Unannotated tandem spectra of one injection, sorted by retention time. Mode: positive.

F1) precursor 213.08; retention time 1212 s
strong (>30%): 71.94 152.87 170.97 180.96 195.02
medium (5-30%): 77.92 82.84 88.03 120.99 139.03 166.33 185.24
weak (<5%): 81.08 110.79 140.83 148.80 153.95 169.79 176.80 196.12

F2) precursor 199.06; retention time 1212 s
strong (>30%): 126.03 166.84
medium (5-30%): 71.99 84.97 111.00 124.88 142.96 154.85 168.92 170.76 181.01
weak (<5%): 120.67 127.85 134.98 138.86

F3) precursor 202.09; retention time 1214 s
strong (>30%): 145.93 169.92
medium (5-30%): 123.89 174.01 183.98 185.00
weak (<5%): 166.92 187.70

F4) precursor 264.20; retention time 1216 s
strong (>30%): 219.07 231.79 246.04
medium (5-30%): 222.12 230.95 236.04 242.92 246.91 249.83
weak (<5%): 134.00 152.76 189.96 191.18 192.96 195.96 200.11 214.00 217.92

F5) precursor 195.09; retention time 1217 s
strong (>30%): 137.86 162.77
medium (5-30%): 80.99 133.07 150.89 177.04
weak (<5%): 89.04 97.03 106.96 110.99 130.92 135.93 162.08 167.00

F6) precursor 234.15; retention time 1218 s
strong (>30%): 148.05 216.96
medium (5-30%): 145.98 149.27 160.02 174.95 176.12 187.89 201.83 206.04 216.05
weak (<5%): 90.97 105.04 109.78 111.88 113.04 146.88 165.96 177.18 190.76 200.04 204.10

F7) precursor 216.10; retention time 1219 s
strong (>30%): 173.86
medium (5-30%): 157.00 163.03 170.87 171.80 173.01 183.83 198.04 198.85 200.33
weak (<5%): 84.90 98.29 109.97 113.08 126.04 137.94 140.79 159.92 182.66 186.98 188.99

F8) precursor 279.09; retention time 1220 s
strong (>30%): 200.93 204.74
medium (5-30%): 148.86 232.88 246.93
weak (<5%): 218.88 222.98

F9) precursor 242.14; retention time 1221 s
strong (>30%): 185.96 199.99 209.89
medium (5-30%): 157.92 162.76 178.25 198.21 208.20 211.94 214.06 224.00 224.88
weak (<5%): 74.03 93.28 116.96 147.87 159.05 174.39 181.04 192.95 194.11

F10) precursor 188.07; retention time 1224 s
strong (>30%): 145.88
medium (5-30%): 88.13 119.95 131.99 155.81 160.13 170.05 171.01 173.11
weak (<5%): 88.96 106.12 127.79 139.80 158.33

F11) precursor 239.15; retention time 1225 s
strong (>30%): 182.01 195.05 206.99
medium (5-30%): 90.91 163.20 164.88 170.92 179.08 182.97 193.10 209.04 221.03
weak (<5%): 71.97 151.05 166.07 176.88 181.46 203.05

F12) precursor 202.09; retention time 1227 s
strong (>30%): 145.92
medium (5-30%): 123.95 169.91 183.93 184.91
weak (<5%): 93.87 114.11 131.92 159.01 165.93 168.95

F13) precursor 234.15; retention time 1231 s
strong (>30%): 160.05 216.96
medium (5-30%): 146.08 148.04 169.81 176.11 178.16 188.01 201.96 206.05
weak (<5%): 71.96 120.08 158.91 172.04 173.94 175.07 188.95 192.09 198.11

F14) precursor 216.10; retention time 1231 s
strong (>30%): 173.92 198.14
medium (5-30%): 132.82 157.03 171.02 171.96 183.96 188.05 198.99
weak (<5%): 71.50 104.95 110.12 146.19 158.00 169.85 173.05 181.21 186.95

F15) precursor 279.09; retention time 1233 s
strong (>30%): 148.90 200.91 204.81 246.89
medium (5-30%): 209.08 223.06 233.04
weak (<5%): 97.12 150.94 206.88 212.77 221.03 235.17 248.99 261.04

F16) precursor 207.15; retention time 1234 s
strong (>30%): 88.87 132.92 150.99 174.73
medium (5-30%): 71.95 90.86 128.99 145.02 188.93
weak (<5%): 72.96 100.91 132.03 147.03 162.78 165.00 172.13 178.96

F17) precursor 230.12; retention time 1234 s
strong (>30%): 173.88
medium (5-30%): 169.99 185.82 187.98 193.86 196.87 197.80 212.07 212.83
weak (<5%): 101.03 123.97 145.91 161.96 183.95 196.05 214.78

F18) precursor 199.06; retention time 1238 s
strong (>30%): 166.81
medium (5-30%): 72.04 84.77 124.92 126.04 154.72 180.96
weak (<5%): 82.95 111.05 126.90 135.02 139.09 140.95 142.86 152.80 165.91 168.97 170.85

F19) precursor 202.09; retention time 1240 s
strong (>30%): 145.83 169.96
medium (5-30%): 124.02 132.01 160.01 173.75 183.94 185.09 186.99
weak (<5%): 102.20 108.88 127.06 137.47 171.89 184.44

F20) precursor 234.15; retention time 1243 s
strong (>30%): 187.88 217.04
medium (5-30%): 132.98 146.05 148.04 159.89 175.12 176.01 201.92 204.93 206.10 216.24
weak (<5%): 91.03 109.78 117.87 118.83 131.05 147.10 192.87

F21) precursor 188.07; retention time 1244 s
strong (>30%): 145.78 169.86
medium (5-30%): 87.95 123.86 144.99 156.00 171.03 172.80
weak (<5%): 100.88 118.78 141.25 160.00 161.12

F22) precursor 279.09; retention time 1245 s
strong (>30%): 200.94 204.83
medium (5-30%): 148.85 232.97 235.12 246.87 261.11
weak (<5%): 211.10 216.85 219.10 220.99 223.10 237.05 249.30 275.03 278.87

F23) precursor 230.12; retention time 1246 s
strong (>30%): 173.93
medium (5-30%): 185.72 188.10 197.79 212.03
weak (<5%): 100.01 152.16 171.00 186.92 213.00 215.73

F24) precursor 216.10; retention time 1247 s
strong (>30%): 174.05
medium (5-30%): 145.89 170.95 172.29 173.11 181.07 184.11 188.11 198.03 199.08
weak (<5%): 125.20 138.92 140.88 145.17 158.92 171.79 179.76 182.95 187.08

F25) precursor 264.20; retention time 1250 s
strong (>30%): 219.05 231.82 245.99
medium (5-30%): 177.12 191.09 207.90 222.12 247.04 248.41 249.84
weak (<5%): 150.87 192.93 199.86 202.76 217.04 217.88 240.94

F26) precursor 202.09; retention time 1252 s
strong (>30%): 145.83 169.99
medium (5-30%): 124.14 131.99
weak (<5%): 165.92 174.14

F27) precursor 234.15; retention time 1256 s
strong (>30%): 217.04
medium (5-30%): 119.01 145.74 148.10 160.08 175.15 176.18 178.07 188.01 201.77 206.12
weak (<5%): 99.07 121.04 143.06 191.96 200.86 203.87 216.29 217.58

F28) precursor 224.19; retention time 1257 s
strong (>30%): 170.10 183.94 193.93 208.03
medium (5-30%): 141.85 147.90 180.18 189.87 209.12
weak (<5%): 90.88 95.04 108.94 146.04 149.00 151.12 176.05 184.44 198.77 211.61

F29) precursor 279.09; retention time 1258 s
strong (>30%): 200.89 204.76 246.94
medium (5-30%): 148.88
weak (<5%): 210.95 222.82 233.01 261.00

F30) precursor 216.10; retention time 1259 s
strong (>30%): 173.94
medium (5-30%): 171.02 171.78 173.08 183.97 187.88 198.15 198.99
weak (<5%): 84.92 92.96 111.79 133.04 140.03 145.13 156.95 158.81 169.13 170.04 180.03 187.04 189.03

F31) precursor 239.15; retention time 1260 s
strong (>30%): 181.98 194.96 207.07 221.00
medium (5-30%): 90.89 133.04 137.11 160.92 165.83 170.78 175.18 179.00 183.14 196.94 221.61
weak (<5%): 71.94 104.89 108.72 110.95 119.13 130.79 144.80 150.95 176.96 206.53

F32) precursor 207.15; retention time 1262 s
strong (>30%): 88.90 132.99 144.98 150.97 174.84
medium (5-30%): 71.90 90.90 119.24 161.08 165.07 189.05
weak (<5%): 86.95 95.04 101.09 148.59 192.67

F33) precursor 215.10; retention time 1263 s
strong (>30%): 170.78
medium (5-30%): 84.81 114.95 138.90 140.85 150.90 158.87 182.86 184.86 186.83
weak (<5%): 105.99 112.98 197.04 200.91

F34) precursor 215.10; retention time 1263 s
strong (>30%): 158.93
medium (5-30%): 84.96 112.92 130.93 140.92
weak (<5%): 53.18 60.11 64.19 76.42 86.29 86.37 93.62 126.97 134.31 144.98 157.19 166.43 168.64 190.17 205.84 210.91

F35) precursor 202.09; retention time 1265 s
strong (>30%): 145.97 169.88
medium (5-30%): 123.98 131.85 173.93 183.99 184.81
weak (<5%): 81.86 114.04 128.19

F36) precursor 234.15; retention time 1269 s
strong (>30%): 216.95
medium (5-30%): 107.73 119.86 145.87 148.07 159.99 174.96 176.02 188.01 206.08 216.04
weak (<5%): 94.91 98.86 104.95 134.06 176.87 189.88 201.71

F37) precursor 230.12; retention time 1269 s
strong (>30%): 173.90
medium (5-30%): 188.01 197.90 213.11
weak (<5%): 112.99 123.95 156.03 185.78 186.83 201.85 211.91

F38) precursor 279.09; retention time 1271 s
strong (>30%): 148.89 200.87 204.81 246.94
medium (5-30%): 232.94
weak (<5%): 204.24 211.09 223.03 251.08 260.80

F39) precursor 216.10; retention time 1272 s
strong (>30%): 173.96
medium (5-30%): 157.02 171.04 171.96 184.00 198.05 199.02
weak (<5%): 85.75 106.03 144.91 145.92 163.05 173.01

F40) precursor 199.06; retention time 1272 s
strong (>30%): 166.82
medium (5-30%): 71.83 84.86 124.97 126.03 134.91 137.91 142.97 154.86 180.99
weak (<5%): 99.87 112.89 170.94

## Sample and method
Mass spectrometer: LTQ Orbitrap XL
Study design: Non-target screening of polar organic contaminants in Swiss wastewater effluent using high resolution MS/MS.
Preparation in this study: LC-HRMS/MS on LTQ Orbitrap XL, positive electrospray ionization mode.
Material: wastewater effluent
Method: positive mode, LTQ Orbitrap XL
Data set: Characterising Swiss Wastewater with HR-MS/MS 2014
Accession: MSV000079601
